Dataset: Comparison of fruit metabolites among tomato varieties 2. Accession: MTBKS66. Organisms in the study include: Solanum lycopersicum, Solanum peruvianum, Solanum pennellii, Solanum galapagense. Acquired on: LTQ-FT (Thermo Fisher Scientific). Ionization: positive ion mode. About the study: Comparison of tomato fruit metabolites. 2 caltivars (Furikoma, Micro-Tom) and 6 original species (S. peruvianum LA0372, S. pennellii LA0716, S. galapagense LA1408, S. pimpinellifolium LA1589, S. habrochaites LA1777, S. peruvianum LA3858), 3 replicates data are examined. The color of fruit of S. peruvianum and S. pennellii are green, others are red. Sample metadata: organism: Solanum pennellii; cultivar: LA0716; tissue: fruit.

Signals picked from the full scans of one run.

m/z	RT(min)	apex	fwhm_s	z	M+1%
730.539	32.98	1.8e4	11	-	-
540.604	32.98	1.7e4	24	-	-
266.233	33.02	3.8e4	21	-	-
228.196	33.05	1.4e5	17	1	14
235.183	33.08	3.6e4	13	-	-
469.354	33.11	3.7e4	24	-	-
331.081	33.14	1.3e5	7	1	18
142.098	33.14	5.4e4	32	-	-
239.212	33.14	1.5e4	30	-	-
331.081	33.17	1.7e5	11	1	13
143.118	33.17	1.2e4	21	-	-
811.419	33.20	8.3e4	34	-	-
540.613	33.23	8.4e4	30	-	-
379.039	33.23	7.7e4	20	-	-
811.920	33.23	2.7e4	32	-	-
810.900	33.23	2.1e4	13	-	-
470.358	33.23	1.5e4	18	-	-
541.282	33.26	2.6e4	30	-	-
780.556	33.29	6.8e4	37	-	-
1030.519	33.29	2.9e4	16	1	61
782.552	33.29	2.2e4	32	-	-
309.998	33.29	1.7e4	20	-	-
818.412	33.29	1.2e4	26	-	-
266.233	33.32	4.2e4	13	-	-
143.118	33.32	1.3e4	9	-	-
392.200	33.35	2.1e4	9	-	-
391.194	33.35	1.7e4	16	-	-
374.190	33.38	1.1e5	11	-	-
373.182	33.38	8.5e4	9	-	-
1000.479	33.38	3.5e4	11	-	-
1005.515	33.38	3.0e4	9	-	-
276.615	33.38	3.0e4	11	-	-
413.179	33.38	2.1e4	20	-	-
1140.660	33.38	1.6e4	31	-	-
800.422	33.41	1.4e5	9	-	-
826.446	33.41	5.9e4	7	1	59
812.432	33.41	4.0e4	7	-	-
800.362	33.41	3.5e4	14	1	73
745.369	33.41	3.1e4	7	-	-
605.267	33.41	2.7e4	16	-	-
